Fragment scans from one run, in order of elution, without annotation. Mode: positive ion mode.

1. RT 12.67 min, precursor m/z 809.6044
mz_values = np.array([125.021,130.161,146.120,253.079,261.076,279.097,288.164,307.081,527.356,528.367,529.369,591.389,703.512,704.518,705.516,705.561,807.545,809.613])
intensity_values = np.array([4,11,6,4,6,4,4,6,6,4,4,12,31,39,11,5,6,100])

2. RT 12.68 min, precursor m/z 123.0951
mz_values = np.array([94.071,98.122,103.957,105.951,106.064,107.072,123.095])
intensity_values = np.array([19,22,14,24,100,69,35])

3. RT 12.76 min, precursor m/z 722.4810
mz_values = np.array([327.076,363.175,383.146,439.200,440.210,441.221,495.264,495.377,496.267,551.328,552.324,607.382,608.391,663.452,664.451,665.463,685.431,686.442])
intensity_values = np.array([5,4,4,19,9,7,70,4,35,36,15,14,7,100,48,14,37,14])

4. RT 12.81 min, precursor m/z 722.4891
mz_values = np.array([383.139,439.200,440.201,495.264,496.267,497.270,551.326,552.335,607.386,608.389,663.450,664.453,665.454,685.432,685.559,686.437,687.430,718.507])
intensity_values = np.array([2,12,3,30,9,2,14,5,4,2,45,17,3,100,2,22,1,1])

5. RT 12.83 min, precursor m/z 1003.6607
mz_values = np.array([331.117,334.129,337.103,349.130,359.110,360.115,377.121,378.124,395.132,396.131,883.595,940.666,941.667,943.651,999.687,1000.698,1001.709,1003.661])
intensity_values = np.array([6,5,14,7,10,7,26,10,14,6,6,6,5,14,6,42,25,100])

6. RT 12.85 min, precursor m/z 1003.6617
mz_values = np.array([287.125,331.115,333.131,337.099,359.109,377.123,378.126,395.136,396.137,416.176,433.181,452.195,943.645,944.645,999.699,1000.694,1001.710,1003.659])
intensity_values = np.array([8,7,6,11,8,26,11,8,6,8,7,7,16,7,7,47,28,100])

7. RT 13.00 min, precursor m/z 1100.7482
mz_values = np.array([368.186,375.148,388.197,393.158,394.153,408.174,414.181,432.199,433.219,453.183,988.635,1038.727,1040.728,1041.733,1098.755,1100.755])
intensity_values = np.array([6,9,7,7,6,7,6,16,6,6,7,6,6,13,47,100])

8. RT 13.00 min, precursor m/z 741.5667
mz_values = np.array([151.054,391.282,442.291,459.320,617.418,739.501,741.574])
intensity_values = np.array([6,5,5,16,7,4,100])

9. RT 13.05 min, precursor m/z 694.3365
mz_values = np.array([347.127,597.272,633.932,637.286,638.346,639.285,653.322,654.326,654.799,655.326,656.326,690.651,691.541,692.630])
intensity_values = np.array([6,4,6,9,4,5,100,55,4,46,18,5,10,4])

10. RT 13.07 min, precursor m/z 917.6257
mz_values = np.array([259.103,261.114,305.107,309.097,333.104,351.112,352.113,445.269,745.490,746.503,747.511,805.514,806.517,857.620,858.624,859.626,914.677,915.682])
intensity_values = np.array([17,15,41,16,57,100,18,13,31,18,15,40,14,65,53,24,55,40])

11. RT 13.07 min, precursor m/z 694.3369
mz_values = np.array([465.155,597.266,637.293,638.294,639.291,653.324,654.327,655.142,655.328,656.331,657.329,687.908,692.456])
intensity_values = np.array([5,3,6,4,6,100,39,3,57,21,5,3,5])

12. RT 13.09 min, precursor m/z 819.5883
mz_values = np.array([113.137,146.990,158.106,184.069,220.007,262.150,306.137,436.293,593.321,595.357,596.352,705.464,706.471,706.536,707.473,708.479,817.022,817.588])
intensity_values = np.array([24,21,23,34,21,15,16,15,37,14,16,22,27,22,84,57,24,100])

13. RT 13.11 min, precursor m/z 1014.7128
mz_values = np.array([331.114,349.133,360.183,367.147,400.171,406.190,407.193,446.182,447.213,479.263,845.544,900.592,902.601,952.693,954.695,957.675,1012.711,1014.727])
intensity_values = np.array([8,37,5,10,9,9,6,11,6,6,6,7,6,9,18,14,76,100])

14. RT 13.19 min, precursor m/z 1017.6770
mz_values = np.array([250.155,285.111,303.119,349.128,350.140,367.137,368.158,388.173,673.404,905.536,954.696,955.678,957.661,958.664,1013.707,1014.718,1015.719,1017.684])
intensity_values = np.array([6,7,9,34,8,22,8,7,7,9,8,8,11,6,18,47,55,100])

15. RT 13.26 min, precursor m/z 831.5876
mz_values = np.array([221.083,265.071,283.091,593.369,607.346,659.443,700.954,719.468,720.473,721.485,722.470,828.702,829.624,831.590])
intensity_values = np.array([3,6,4,4,5,3,4,17,7,5,3,4,3,100])

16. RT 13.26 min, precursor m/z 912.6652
mz_values = np.array([259.099,277.110,287.090,293.170,305.102,309.103,315.086,323.106,333.092,351.107,352.116,392.283,799.564,801.536,835.624,857.607,909.625,912.665])
intensity_values = np.array([27,30,19,50,38,24,20,26,42,68,39,28,23,22,20,48,28,100])

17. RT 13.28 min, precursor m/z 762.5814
mz_values = np.array([135.115,199.115,262.150,288.124,306.136,352.136,418.264,438.281,449.349,464.277,492.337,494.348,538.347,604.454,606.474,650.467,651.465,652.471])
intensity_values = np.array([28,31,28,39,61,41,43,27,27,26,44,81,48,33,52,100,42,26])

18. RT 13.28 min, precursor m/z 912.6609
mz_values = np.array([305.113,309.099,311.117,333.098,351.109,356.229,391.143,407.177,442.302,481.251,542.322,835.625,857.602,909.567,909.619,909.657,912.674])
intensity_values = np.array([17,15,18,27,51,26,23,29,22,23,15,15,17,24,19,40,100])

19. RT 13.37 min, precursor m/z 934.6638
mz_values = np.array([130.155,231.098,259.101,305.104,323.116,324.112,502.317,759.498,819.510,831.597,871.627,872.632,873.635,930.688,931.648,931.970,932.654,934.666])
intensity_values = np.array([9,6,7,11,21,7,8,6,8,7,32,8,6,9,100,7,54,12])

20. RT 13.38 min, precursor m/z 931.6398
mz_values = np.array([259.096,277.107,305.104,323.114,324.119,362.162,363.162,759.497,760.509,816.558,819.523,868.658,871.635,872.635,927.686,928.683,929.685,931.651])
intensity_values = np.array([16,5,25,31,13,6,6,6,5,7,5,7,8,11,11,58,43,100])

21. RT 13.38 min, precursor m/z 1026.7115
mz_values = np.array([200.078,217.103,316.134,372.180,390.192,400.178,418.185,431.250,489.291,914.560,917.639,966.696,967.710,1024.760,1026.721])
intensity_values = np.array([6,12,9,6,9,18,21,9,6,10,9,18,16,11,100])

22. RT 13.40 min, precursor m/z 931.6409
mz_values = np.array([122.096,259.098,287.095,305.103,306.105,323.116,341.124,362.161,757.532,759.505,760.494,869.668,871.628,872.635,927.680,928.687,929.690,931.651])
intensity_values = np.array([5,6,7,17,8,23,4,4,4,4,4,5,14,8,7,38,33,100])

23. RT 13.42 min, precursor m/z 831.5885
mz_values = np.array([193.088,195.109,203.063,221.082,265.072,267.089,285.100,589.329,607.349,661.478,719.473,720.474,721.477,722.460,773.591,774.605,775.535,831.600])
intensity_values = np.array([2,2,2,2,3,7,7,2,4,2,17,6,2,3,3,2,2,100])

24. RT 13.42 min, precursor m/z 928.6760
mz_values = np.array([259.095,277.111,287.090,305.101,306.111,323.116,362.159,756.544,757.538,759.507,816.557,868.661,871.631,872.641,925.685,925.705,926.673,928.689])
intensity_values = np.array([11,8,12,15,6,24,9,8,6,6,6,8,20,6,8,10,25,100])

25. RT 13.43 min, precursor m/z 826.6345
mz_values = np.array([129.982,233.078,245.082,263.088,285.107,307.085,493.274,589.348,607.344,663.431,679.456,719.475,720.483,721.461,775.537])
intensity_values = np.array([16,14,17,44,16,60,30,27,38,18,18,100,35,18,17])

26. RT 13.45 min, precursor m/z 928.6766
mz_values = np.array([122.096,259.100,277.107,287.091,305.108,306.108,323.117,324.119,362.162,380.175,501.329,759.514,819.539,868.670,871.631,872.642,873.646,926.681])
intensity_values = np.array([13,18,11,11,35,12,100,22,23,14,12,25,13,33,48,30,11,53])

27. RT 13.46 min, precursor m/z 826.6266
mz_values = np.array([233.098,308.092,381.154,567.381,607.351,639.500,664.409,679.490,714.507,719.478,720.470,735.541,775.539])
intensity_values = np.array([20,16,17,21,43,16,17,21,19,100,60,26,28])

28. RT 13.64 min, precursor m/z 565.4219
mz_values = np.array([281.301,282.284,296.294,299.308,309.333,310.308,311.321,562.400,563.363,563.591,565.428])
intensity_values = np.array([4,19,5,5,8,9,11,6,7,6,100])

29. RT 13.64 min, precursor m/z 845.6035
mz_values = np.array([235.096,319.219,403.298,417.305,561.358,618.411,622.387,673.483,730.515,733.493,734.494,735.491,736.487,785.592,786.601,842.651,843.659,845.615])
intensity_values = np.array([8,7,5,6,5,5,5,11,13,19,12,5,6,10,11,45,14,100])

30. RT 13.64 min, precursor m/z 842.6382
mz_values = np.array([217.101,279.087,280.092,403.273,477.317,565.426,618.399,651.491,652.488,730.535,731.524,733.489,734.502,785.596,786.604,838.526,839.741,840.633])
intensity_values = np.array([26,93,28,23,19,31,20,19,22,50,22,53,48,40,42,20,19,100])

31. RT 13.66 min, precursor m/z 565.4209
mz_values = np.array([261.854,282.281,283.285,309.331,310.318,311.319,562.413,563.310,563.354,565.428])
intensity_values = np.array([5,23,5,4,14,5,4,4,4,100])

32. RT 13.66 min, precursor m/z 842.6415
mz_values = np.array([235.100,240.103,279.090,280.103,358.120,449.200,504.276,562.353,604.456,675.568,728.520,731.524,733.483,734.503,785.586,839.690,840.639,842.649])
intensity_values = np.array([16,9,21,7,9,8,9,7,6,8,8,10,20,17,17,9,23,100])

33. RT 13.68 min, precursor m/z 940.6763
mz_values = np.array([282.143,285.169,312.159,328.152,330.172,346.168,364.175,374.161,375.165,392.167,393.173,397.132,501.330,769.549,831.576,880.653,881.666,940.690])
intensity_values = np.array([4,4,6,12,5,6,7,12,7,8,4,4,4,5,4,12,6,100])

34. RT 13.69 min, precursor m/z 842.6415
mz_values = np.array([207.103,235.098,279.092,418.322,503.401,562.343,621.365,673.443,674.476,675.470,730.524,731.531,733.488,734.501,735.522,785.589,840.626,842.649])
intensity_values = np.array([14,16,18,8,9,7,9,13,7,8,18,8,22,14,7,15,15,100])

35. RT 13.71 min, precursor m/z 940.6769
mz_values = np.array([256.168,302.177,312.163,328.158,346.166,356.149,374.161,374.213,392.173,393.177,394.173,768.539,769.551,828.557,829.578,880.657,881.685,940.689])
intensity_values = np.array([9,9,5,10,7,6,21,5,10,6,5,8,6,5,5,15,8,100])

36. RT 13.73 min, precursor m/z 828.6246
mz_values = np.array([137.060,194.126,207.135,208.134,222.159,225.147,233.079,350.241,368.203,391.283,392.286,393.284,481.330,481.393,575.426,576.431,719.491,828.635])
intensity_values = np.array([8,10,34,9,14,10,12,9,9,100,31,9,16,10,16,16,7,69])

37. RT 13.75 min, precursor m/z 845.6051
mz_values = np.array([207.103,235.099,251.094,279.088,280.092,297.098,561.338,673.464,674.466,730.524,733.487,734.499,785.592,786.596,787.597,842.649,843.654,845.615])
intensity_values = np.array([4,6,3,16,3,7,3,7,4,3,10,3,10,6,3,10,6,100])

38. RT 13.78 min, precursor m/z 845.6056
mz_values = np.array([207.105,217.087,235.099,261.077,279.088,280.093,297.100,298.101,561.345,673.469,674.469,733.489,734.496,785.593,786.596,842.650,843.653,845.615])
intensity_values = np.array([4,4,4,5,37,5,12,4,4,12,3,10,4,14,8,13,9,100])

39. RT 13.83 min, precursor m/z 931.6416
mz_values = np.array([179.105,221.081,235.099,245.089,259.102,260.108,277.108,287.093,288.105,305.101,306.106,323.114,324.120,344.153,362.163,636.481,928.682,931.647])
intensity_values = np.array([9,15,7,10,9,12,14,33,12,38,10,100,10,12,8,8,9,91])

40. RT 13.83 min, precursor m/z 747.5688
mz_values = np.array([521.303,523.327,633.435,633.495,634.444,635.457,636.451,709.384,710.391,711.393,743.615,744.596,745.560,747.577])
intensity_values = np.array([7,7,20,5,11,12,8,17,5,7,4,7,38,100])

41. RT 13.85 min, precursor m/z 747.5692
mz_values = np.array([393.190,394.198,523.334,524.328,633.432,634.438,635.447,636.446,638.448,693.342,709.377,710.375,711.387,743.582,744.573,745.558,747.577])
intensity_values = np.array([4,2,5,5,4,3,21,8,4,4,6,2,5,2,3,29,100])

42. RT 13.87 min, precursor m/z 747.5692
mz_values = np.array([411.211,521.312,523.327,524.330,525.336,633.426,635.451,636.455,637.460,709.382,710.382,711.373,744.592,745.552,747.578])
intensity_values = np.array([3,3,3,3,3,8,31,11,4,10,8,4,4,10,100])

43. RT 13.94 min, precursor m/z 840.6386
mz_values = np.array([189.092,205.089,207.104,217.087,233.086,261.078,279.088,280.094,297.098,298.096,561.341,673.462,674.462,733.491,734.519,785.585,786.598,840.628])
intensity_values = np.array([8,12,19,8,20,21,100,15,63,10,25,27,9,17,9,29,12,17])

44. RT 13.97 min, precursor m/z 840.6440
mz_values = np.array([202.154,205.081,223.098,233.081,235.092,251.091,261.076,279.087,280.088,297.097,409.223,417.295,561.334,603.338,673.462,733.489,785.586,837.507])
intensity_values = np.array([7,16,10,26,13,21,29,100,9,51,8,7,13,8,18,15,18,8])

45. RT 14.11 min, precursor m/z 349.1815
mz_values = np.array([107.967,133.991,163.125,347.172,347.224,349.185])
intensity_values = np.array([6,6,7,12,5,100])

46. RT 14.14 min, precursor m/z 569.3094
mz_values = np.array([129.991,158.963,226.953,265.965,430.915,500.985,537.761,567.242,567.296,567.467,569.317])
intensity_values = np.array([7,11,6,9,5,6,6,7,6,6,100])

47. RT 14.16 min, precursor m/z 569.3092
mz_values = np.array([160.973,226.957,265.961,294.943,362.928,366.961,430.919,526.307,566.447,567.300,569.313])
intensity_values = np.array([8,19,9,15,31,8,11,5,6,16,100])

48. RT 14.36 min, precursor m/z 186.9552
mz_values = np.array([98.976,101.017,102.998,121.009,137.973,139.021,143.960,145.008,146.018,149.009,162.035,163.018,163.938,164.027,172.954,174.984,181.028,181.952])
intensity_values = np.array([13,13,24,29,8,18,10,39,11,8,13,100,19,12,8,11,9,8])

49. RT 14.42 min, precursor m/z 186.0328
mz_values = np.array([98.003,99.967,102.997,116.988,118.127,118.944,121.007,132.881,137.965,144.025,145.007,145.931,146.019,162.033,163.018,164.024,181.029,181.955])
intensity_values = np.array([8,9,14,13,8,7,27,7,6,8,41,13,10,9,100,15,20,12])

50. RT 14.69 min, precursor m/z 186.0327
mz_values = np.array([101.018,102.998,119.029,121.009,123.019,125.961,139.018,143.999,145.008,145.942,146.015,149.123,163.018,164.019,181.030])
intensity_values = np.array([8,30,13,34,9,12,11,8,56,7,5,8,100,7,19])

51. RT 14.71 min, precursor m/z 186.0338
mz_values = np.array([47.910,61.908,98.974,101.017,102.996,117.973,121.009,126.978,139.013,144.022,145.008,145.933,146.015,163.019,163.943,164.028,181.029])
intensity_values = np.array([6,6,5,16,22,7,24,7,9,8,50,15,12,100,4,10,26])

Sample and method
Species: Tunicata
Acquired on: Bruker Maxis qTOF
Preparation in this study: Tunicate extracts analysed on a Bruker Maxis qTOF mass spectrometer.
Sample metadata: method: Bruker Maxis qTOF; setting: South Africa marine collection; material: tunicate extract
Project: South African Tunicate Collection
Tags: Tunicates
Repository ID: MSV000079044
